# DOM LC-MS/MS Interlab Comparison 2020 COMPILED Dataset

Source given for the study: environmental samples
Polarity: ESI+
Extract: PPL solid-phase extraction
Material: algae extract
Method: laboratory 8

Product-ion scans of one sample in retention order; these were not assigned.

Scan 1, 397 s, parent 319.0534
301.1180	4
296.0374	5
278.0271	26
277.1434	22
273.0214	24
255.0110	59
250.0056	75
237.0011	5
231.9951	100
221.1174	2
220.7933	11
213.9841	8
203.1066	3
193.0862	3
99.0445	4

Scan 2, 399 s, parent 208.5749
197.0669	10
195.9748	3
188.0617	47
177.0558	2
174.0510	64
165.0458	100
160.0303	5
156.0405	10
146.0198	9
137.0145	15
57.0706	80

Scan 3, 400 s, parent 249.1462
249.1465	100
231.1383	8
213.1277	4
204.1021	3
193.0860	3
190.0859	4
189.1275	6
189.0906	4
185.1324	3
161.0962	4
143.0857	3
133.1013	4
121.1013	9
121.0653	3
119.0858	4
107.0859	4
102.1295	3
95.0859	4

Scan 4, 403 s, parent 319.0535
319.0533	2
296.0377	5
278.0272	21
273.0215	28
268.0160	4
255.0109	70
250.0056	85
237.0001	5
231.9950	100
216.9351	27
213.9847	7
195.9742	2
185.9944	2
177.0546	2

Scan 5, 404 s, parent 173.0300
173.0301	32
150.0142	100
149.9790	9
149.9404	8
148.9769	14
145.1012	2
145.0352	9
132.0037	18
131.9668	2
131.0856	4
130.9665	5
126.9617	2
125.9613	5
122.0194	39
109.1016	2
107.9510	2
99.0038	5
89.9404	2

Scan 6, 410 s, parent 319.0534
319.0540	3
301.7036	3
296.0378	7
278.0269	26
273.0213	31
268.0161	3
259.1327	3
255.0109	64
250.0055	85
237.0013	5
231.9950	100
217.1636	30
213.9842	9
203.1076	2
195.9745	2

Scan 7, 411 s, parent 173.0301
173.0301	31
150.0141	100
149.9780	8
149.9403	5
148.9770	12
145.1011	2
145.0352	9
132.0036	16
131.9703	2
131.9667	2
130.9664	5
126.9616	2
125.9612	4
122.0194	37
99.0038	5
89.9403	2

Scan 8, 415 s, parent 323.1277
323.1261	5
305.1749	13
300.1115	8
287.1647	6
282.1010	44
277.0955	39
273.1857	4
259.0853	100
245.0697	7
241.0747	10
227.0587	6
165.0908	4
161.0956	4
123.9537	3
121.1012	3
95.0857	4
95.0494	5
81.0703	5

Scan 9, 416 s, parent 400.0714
359.0456	11
354.1510	5
318.0183	17
304.0030	10
302.9950	100
259.0052	60
220.9357	8
220.9251	17
220.9130	13
220.8915	14
200.0832	26
187.0750	11
185.0598	5
173.0960	6
159.0799	10
157.0645	7
156.0567	9
152.0147	5

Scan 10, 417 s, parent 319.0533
296.0380	7
291.1606	3
278.1733	2
278.0269	25
273.0214	27
268.0159	3
259.7719	2
255.0111	58
250.0056	77
231.9951	100
218.7807	4
218.7675	18
213.9850	8
175.0765	2
124.0088	2
99.0445	5

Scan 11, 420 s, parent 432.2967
432.2956	65
387.1536	8
355.1297	4
281.0922	10
256.7535	3
220.9357	12
220.9240	16
220.9123	9
220.9083	9
220.8894	10
206.9215	3
156.0894	4
155.8710	3
136.0618	100
136.0211	3
109.0346	3

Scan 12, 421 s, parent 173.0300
173.0302	35
150.0142	100
149.9791	7
149.9404	5
148.9770	10
145.1011	2
145.0352	10
132.0037	19
131.0858	3
130.9665	4
125.9612	4
122.0194	39
109.1016	3
107.9507	3
99.0037	5
